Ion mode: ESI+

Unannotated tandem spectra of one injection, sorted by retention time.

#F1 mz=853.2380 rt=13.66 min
268.001 ... 1; 270.013 ... 1; 355.149 ... 1; 519.395 ... 1; 675.481 ... 1; 853.238 ... 100

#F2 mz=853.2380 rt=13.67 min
343.023 ... 1; 853.238 ... 100

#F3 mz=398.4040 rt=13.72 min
81.073 ... 4; 91.056 ... 2; 95.087 ... 8; 105.073 ... 5; 107.084 ... 3; 109.106 ... 3; 119.091 ... 2; 147.125 ... 2
161.136 ... 2; 212.243 ... 22; 213.191 ... 10; 213.243 ... 4; 230.253 ... 100; 231.255 ... 13

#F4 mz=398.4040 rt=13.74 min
81.074 ... 4; 95.090 ... 8; 105.074 ... 5; 109.105 ... 7; 119.089 ... 6; 133.105 ... 4; 135.120 ... 5; 147.121 ... 8
161.133 ... 4; 187.156 ... 3; 212.242 ... 22; 213.190 ... 15; 230.253 ... 100; 231.257 ... 14

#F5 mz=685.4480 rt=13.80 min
121.020 ... 2; 124.094 ... 1; 188.075 ... 2; 208.031 ... 1; 263.134 ... 1; 265.109 ... 1; 329.144 ... 1; 404.161 ... 1
441.306 ... 1; 528.332 ... 1; 569.450 ... 1; 625.479 ... 1; 664.889 ... 1; 685.443 ... 100

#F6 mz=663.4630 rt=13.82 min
251.051 ... 3; 307.120 ... 2; 327.084 ... 33; 328.088 ... 4; 383.147 ... 52; 384.150 ... 8; 439.210 ... 85; 440.214 ... 19
441.220 ... 2; 495.274 ... 100; 496.277 ... 25; 497.277 ... 4; 551.337 ... 10; 552.345 ... 3

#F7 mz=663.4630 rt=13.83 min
251.052 ... 2; 307.116 ... 1; 327.084 ... 35; 328.087 ... 6; 383.147 ... 61; 384.150 ... 10; 439.210 ... 89; 440.215 ... 19
441.218 ... 1; 495.274 ... 100; 496.278 ... 30; 497.281 ... 4; 551.338 ... 8; 552.340 ... 4

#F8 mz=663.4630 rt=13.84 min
251.054 ... 3; 307.116 ... 1; 327.083 ... 36; 328.087 ... 4; 383.147 ... 60; 384.150 ... 11; 439.211 ... 87; 440.214 ... 23
441.214 ... 2; 495.274 ... 100; 496.278 ... 30; 497.280 ... 3; 551.339 ... 11; 552.341 ... 3

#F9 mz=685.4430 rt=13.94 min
433.656 ... 1; 433.713 ... 1; 609.243 ... 1; 685.446 ... 100

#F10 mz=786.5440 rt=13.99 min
124.091 ... 100; 125.092 ... 5; 327.084 ... 4; 383.147 ... 15; 384.152 ... 2; 439.211 ... 46; 440.215 ... 10; 495.274 ... 95
496.278 ... 28; 497.276 ... 3; 551.338 ... 32; 552.341 ... 9; 607.400 ... 8; 608.404 ... 3

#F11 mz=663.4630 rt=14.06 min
251.051 ... 2; 307.115 ... 2; 327.085 ... 28; 328.089 ... 4; 383.147 ... 50; 384.149 ... 9; 439.210 ... 78; 440.213 ... 17
441.220 ... 2; 495.274 ... 100; 496.277 ... 29; 497.284 ... 3; 551.337 ... 9; 552.339 ... 4

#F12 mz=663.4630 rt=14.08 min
251.049 ... 2; 307.106 ... 2; 327.084 ... 27; 328.085 ... 5; 383.146 ... 49; 384.147 ... 8; 439.210 ... 78; 440.212 ... 17
441.211 ... 1; 495.274 ... 100; 496.278 ... 27; 497.280 ... 2; 551.338 ... 11; 552.337 ... 2

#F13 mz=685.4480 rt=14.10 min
91.059 ... 1; 121.001 ... 2; 121.021 ... 2; 138.049 ... 2; 281.072 ... 1; 319.222 ... 3; 337.158 ... 1; 372.298 ... 1
374.320 ... 1; 459.293 ... 2; 474.867 ... 2; 628.768 ... 1; 643.613 ... 1; 685.445 ... 100

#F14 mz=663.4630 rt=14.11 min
251.055 ... 2; 327.083 ... 30; 328.085 ... 3; 383.146 ... 45; 384.153 ... 10; 385.152 ... 2; 439.210 ... 80; 440.214 ... 13
495.273 ... 100; 496.273 ... 19; 497.271 ... 1; 551.339 ... 10; 552.358 ... 2; 663.465 ... 2

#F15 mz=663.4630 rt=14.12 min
307.120 ... 3; 327.083 ... 27; 328.085 ... 8; 383.146 ... 59; 384.149 ... 9; 439.211 ... 73; 440.212 ... 17; 441.218 ... 3
495.272 ... 100; 496.284 ... 16; 497.285 ... 2; 551.330 ... 10; 552.337 ... 3; 663.456 ... 2

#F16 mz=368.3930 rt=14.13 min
71.049 ... 3; 88.078 ... 13; 102.093 ... 5; 116.111 ... 2; 137.104 ... 2; 186.232 ... 2; 200.205 ... 73; 201.208 ... 11
208.213 ... 2; 256.265 ... 4; 267.011 ... 2; 270.284 ... 3; 284.298 ... 3; 368.397 ... 100

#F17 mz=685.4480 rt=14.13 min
121.016 ... 2; 203.187 ... 2; 227.998 ... 3; 321.107 ... 2; 323.154 ... 4; 331.257 ... 2; 374.160 ... 2; 472.158 ... 3
481.163 ... 2; 644.986 ... 3; 652.925 ... 4; 653.070 ... 4; 669.550 ... 3; 685.452 ... 100

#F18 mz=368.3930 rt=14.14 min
86.063 ... 2; 88.078 ... 18; 97.104 ... 2; 102.096 ... 14; 116.109 ... 4; 165.985 ... 4; 166.992 ... 2; 199.968 ... 2
200.205 ... 64; 201.211 ... 10; 233.037 ... 4; 285.303 ... 2; 324.339 ... 2; 368.395 ... 100

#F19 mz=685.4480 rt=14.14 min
85.108 ... 74; 163.156 ... 100; 186.000 ... 33; 227.131 ... 66; 268.014 ... 43; 302.126 ... 37; 307.000 ... 43; 321.166 ... 37
374.312 ... 44; 401.236 ... 67; 488.450 ... 60; 533.306 ... 35; 560.635 ... 39; 650.505 ... 37

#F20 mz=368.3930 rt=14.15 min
71.083 ... 4; 83.087 ... 4; 88.081 ... 18; 102.094 ... 19; 114.093 ... 6; 116.113 ... 5; 166.989 ... 5; 200.207 ... 74
250.973 ... 7; 256.272 ... 5; 285.304 ... 7; 324.331 ... 8; 326.972 ... 6; 368.395 ... 100

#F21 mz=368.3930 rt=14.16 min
72.083 ... 8; 88.077 ... 11; 102.094 ... 7; 116.111 ... 9; 145.100 ... 9; 147.116 ... 8; 200.205 ... 100; 201.211 ... 8
256.271 ... 13; 257.267 ... 8; 270.287 ... 7; 285.292 ... 6; 324.343 ... 9; 368.395 ... 73

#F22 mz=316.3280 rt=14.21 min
57.071 ... 14; 70.065 ... 19; 85.106 ... 11; 88.079 ... 100; 89.082 ... 11; 91.061 ... 12; 103.095 ... 11; 106.091 ... 55
118.912 ... 13; 124.963 ... 13; 145.065 ... 12; 210.011 ... 27; 298.326 ... 14; 316.327 ... 75

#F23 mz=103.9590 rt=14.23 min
65.044 ... 63; 77.040 ... 54; 78.031 ... 27; 80.049 ... 24; 90.036 ... 24; 92.055 ... 100; 93.064 ... 21

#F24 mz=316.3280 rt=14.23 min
70.070 ... 18; 71.069 ... 7; 71.090 ... 16; 85.104 ... 15; 86.058 ... 8; 88.080 ... 100; 106.092 ... 65; 119.911 ... 5
122.111 ... 5; 238.117 ... 5; 271.188 ... 6; 272.301 ... 5; 297.307 ... 6; 316.330 ... 55

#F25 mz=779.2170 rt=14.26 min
209.060 ... 1; 228.215 ... 1; 779.217 ... 100

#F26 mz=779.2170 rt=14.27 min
267.002 ... 1; 284.057 ... 1; 341.027 ... 1; 765.011 ... 1; 779.218 ... 100

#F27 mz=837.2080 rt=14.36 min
837.207 ... 100; 837.566 ... 1

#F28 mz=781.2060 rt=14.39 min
779.213 ... 1; 781.209 ... 100

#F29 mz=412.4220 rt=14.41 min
81.074 ... 1; 85.104 ... 1; 95.090 ... 1; 109.104 ... 1; 212.242 ... 28; 213.243 ... 4; 226.225 ... 2; 227.206 ... 10
228.211 ... 1; 230.253 ... 100; 231.256 ... 11; 394.407 ... 2

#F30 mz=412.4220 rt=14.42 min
95.088 ... 1; 212.242 ... 27; 213.245 ... 2; 226.219 ... 1; 227.205 ... 8; 228.208 ... 2; 230.253 ... 100; 231.256 ... 13
394.407 ... 2

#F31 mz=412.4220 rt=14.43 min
95.089 ... 3; 212.242 ... 26; 213.246 ... 3; 226.218 ... 1; 227.204 ... 10; 228.207 ... 2; 230.252 ... 100; 231.256 ... 13
394.407 ... 2

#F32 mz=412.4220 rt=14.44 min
85.105 ... 1; 95.088 ... 2; 109.104 ... 1; 212.242 ... 23; 213.246 ... 2; 226.222 ... 1; 227.206 ... 10; 230.253 ... 100
231.256 ... 11; 394.413 ... 2

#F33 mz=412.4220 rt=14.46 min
95.088 ... 2; 212.243 ... 25; 213.246 ... 3; 226.221 ... 2; 227.206 ... 9; 230.253 ... 100; 231.257 ... 13; 394.411 ... 4
395.427 ... 1

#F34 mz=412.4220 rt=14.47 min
95.088 ... 1; 109.105 ... 2; 116.055 ... 1; 212.242 ... 26; 213.247 ... 4; 226.223 ... 1; 227.206 ... 12; 228.207 ... 1
230.253 ... 100; 231.256 ... 12; 394.406 ... 2

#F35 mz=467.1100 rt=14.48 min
72.051 ... 2; 88.073 ... 2; 108.086 ... 2; 116.053 ... 2; 157.997 ... 2; 200.248 ... 4; 222.050 ... 2; 237.060 ... 4
292.731 ... 2; 298.317 ... 3; 320.895 ... 2; 407.667 ... 2; 410.155 ... 2; 467.110 ... 100

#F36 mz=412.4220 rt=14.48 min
95.089 ... 2; 109.103 ... 1; 212.242 ... 23; 213.246 ... 2; 226.214 ... 1; 227.206 ... 8; 228.207 ... 1; 230.253 ... 100
231.257 ... 12; 394.407 ... 3

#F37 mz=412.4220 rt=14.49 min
95.089 ... 3; 109.107 ... 2; 116.055 ... 3; 212.242 ... 27; 213.243 ... 2; 227.209 ... 9; 228.208 ... 2; 230.253 ... 100
231.256 ... 15; 232.259 ... 2; 394.406 ... 4; 395.415 ... 1

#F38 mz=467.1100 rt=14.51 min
83.086 ... 2; 95.090 ... 1; 109.107 ... 2; 151.872 ... 2; 161.009 ... 2; 171.117 ... 4; 196.120 ... 2; 268.067 ... 2
298.323 ... 2; 314.090 ... 2; 317.134 ... 2; 340.307 ... 2; 452.422 ... 3; 467.109 ... 100

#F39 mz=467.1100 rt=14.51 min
88.075 ... 2; 124.131 ... 2; 142.153 ... 2; 172.122 ... 2; 200.111 ... 2; 200.247 ... 4; 209.039 ... 2; 213.053 ... 2
226.057 ... 2; 240.236 ... 2; 298.324 ... 4; 304.671 ... 2; 422.440 ... 2; 467.109 ... 100

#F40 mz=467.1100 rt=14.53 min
123.078 ... 5; 135.112 ... 7; 200.119 ... 8; 201.255 ... 5; 202.799 ... 4; 206.014 ... 4; 270.282 ... 7; 272.156 ... 5
282.228 ... 4; 298.311 ... 24; 321.211 ... 14; 325.007 ... 4; 399.210 ... 4; 467.109 ... 100

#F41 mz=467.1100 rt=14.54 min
73.049 ... 12; 110.097 ... 6; 130.123 ... 8; 175.026 ... 6; 202.935 ... 6; 218.110 ... 8; 225.058 ... 6; 254.290 ... 6
269.251 ... 13; 298.312 ... 6; 308.301 ... 15; 357.134 ... 9; 385.072 ... 6; 467.108 ... 100

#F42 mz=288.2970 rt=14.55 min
70.068 ... 54; 71.089 ... 8; 83.087 ... 7; 85.104 ... 10; 88.079 ... 100; 89.082 ... 8; 102.095 ... 16; 106.090 ... 70
123.080 ... 5; 132.975 ... 21; 132.989 ... 5; 148.088 ... 16; 226.259 ... 5; 288.295 ... 83

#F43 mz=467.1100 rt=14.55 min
70.066 ... 7; 95.088 ... 8; 102.095 ... 6; 105.077 ... 6; 153.079 ... 5; 184.124 ... 6; 199.152 ... 9; 215.965 ... 6
233.195 ... 8; 258.032 ... 8; 270.243 ... 6; 298.302 ... 9; 338.249 ... 6; 467.111 ... 100

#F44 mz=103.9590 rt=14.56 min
65.043 ... 26; 68.048 ... 15; 77.045 ... 34; 78.036 ... 20; 78.045 ... 3; 81.064 ... 13; 91.044 ... 15; 92.054 ... 100
93.062 ... 52

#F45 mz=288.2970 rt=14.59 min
70.068 ... 48; 71.088 ... 9; 85.110 ... 7; 88.079 ... 100; 94.067 ... 7; 102.082 ... 26; 102.094 ... 11; 106.089 ... 69
107.091 ... 8; 179.004 ... 7; 248.993 ... 11; 250.972 ... 22; 270.291 ... 10; 288.298 ... 27

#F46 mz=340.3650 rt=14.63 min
69.074 ... 8; 72.089 ... 11; 74.066 ... 4; 83.088 ... 9; 86.068 ... 4; 88.025 ... 4; 88.080 ... 32; 97.106 ... 12
98.070 ... 5; 100.113 ... 6; 102.094 ... 30; 172.176 ... 6; 228.237 ... 5; 340.364 ... 100

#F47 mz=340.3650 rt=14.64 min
70.067 ... 11; 74.069 ... 4; 80.065 ... 3; 83.085 ... 6; 88.078 ... 24; 97.107 ... 5; 98.112 ... 4; 100.082 ... 5
102.094 ... 9; 103.100 ... 4; 109.110 ... 4; 116.109 ... 9; 172.171 ... 5; 340.364 ... 100

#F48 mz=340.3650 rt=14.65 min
71.088 ... 10; 74.060 ... 7; 83.085 ... 7; 83.092 ... 13; 88.077 ... 73; 93.071 ... 9; 97.065 ... 9; 102.096 ... 25
116.108 ... 11; 121.106 ... 12; 128.149 ... 15; 135.081 ... 6; 304.308 ... 8; 340.366 ... 100

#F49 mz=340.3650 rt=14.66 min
69.072 ... 10; 72.088 ... 6; 74.057 ... 7; 79.056 ... 6; 88.080 ... 27; 93.074 ... 11; 102.094 ... 22; 102.103 ... 6
116.058 ... 7; 121.104 ... 9; 130.128 ... 10; 158.107 ... 5; 298.913 ... 12; 340.368 ... 100

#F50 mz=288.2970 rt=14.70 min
68.051 ... 3; 70.069 ... 25; 84.086 ... 16; 88.078 ... 100; 101.082 ... 3; 102.093 ... 6; 102.101 ... 4; 106.091 ... 68
107.092 ... 9; 148.088 ... 7; 159.058 ... 4; 244.926 ... 4; 271.285 ... 7; 288.300 ... 18

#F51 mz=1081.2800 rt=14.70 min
1079.268 ... 6; 1081.276 ... 100

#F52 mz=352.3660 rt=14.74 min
84.088 ... 1; 86.100 ... 26; 87.102 ... 1; 112.077 ... 1; 140.110 ... 1; 142.125 ... 1; 156.142 ... 1; 170.157 ... 1
212.011 ... 1; 352.363 ... 100

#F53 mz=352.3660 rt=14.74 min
69.072 ... 1; 86.100 ... 28; 87.103 ... 2; 112.083 ... 1; 142.125 ... 2; 156.144 ... 1; 170.162 ... 1; 184.170 ... 1
212.013 ... 1; 270.071 ... 1; 352.364 ... 100

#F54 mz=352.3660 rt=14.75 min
84.085 ... 1; 86.100 ... 26; 87.101 ... 1; 112.079 ... 1; 140.108 ... 2; 142.127 ... 1; 156.144 ... 1; 352.364 ... 100

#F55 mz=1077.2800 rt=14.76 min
1076.295 ... 12; 1077.281 ... 100

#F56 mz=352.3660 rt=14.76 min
84.085 ... 1; 86.100 ... 26; 87.103 ... 1; 95.086 ... 1; 112.077 ... 1; 140.112 ... 1; 142.123 ... 1; 156.145 ... 3
170.154 ... 1; 213.009 ... 1; 352.364 ... 100

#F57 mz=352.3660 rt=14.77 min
84.085 ... 1; 85.103 ... 1; 86.099 ... 27; 87.103 ... 1; 95.088 ... 1; 97.104 ... 1; 140.111 ... 1; 142.125 ... 2
156.141 ... 2; 170.153 ... 1; 170.986 ... 1; 213.002 ... 1; 270.072 ... 1; 352.364 ... 100

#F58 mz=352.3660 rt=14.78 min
62.927 ... 1; 69.071 ... 2; 86.099 ... 20; 87.101 ... 2; 105.959 ... 1; 112.079 ... 2; 140.114 ... 1; 142.130 ... 1
156.144 ... 2; 170.154 ... 1; 170.985 ... 1; 271.057 ... 1; 278.308 ... 1; 352.364 ... 100

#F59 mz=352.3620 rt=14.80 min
83.089 ... 2; 84.083 ... 1; 86.100 ... 21; 95.087 ... 2; 97.052 ... 1; 112.082 ... 1; 127.103 ... 2; 140.113 ... 5
142.127 ... 2; 156.145 ... 2; 209.011 ... 1; 212.012 ... 3; 213.012 ... 1; 352.365 ... 100

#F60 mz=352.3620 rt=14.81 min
86.099 ... 30; 87.101 ... 2; 95.090 ... 1; 97.048 ... 4; 112.079 ... 2; 142.128 ... 2; 156.146 ... 2; 191.096 ... 2
211.000 ... 2; 212.007 ... 3; 213.001 ... 2; 266.999 ... 2; 270.062 ... 2; 352.365 ... 100
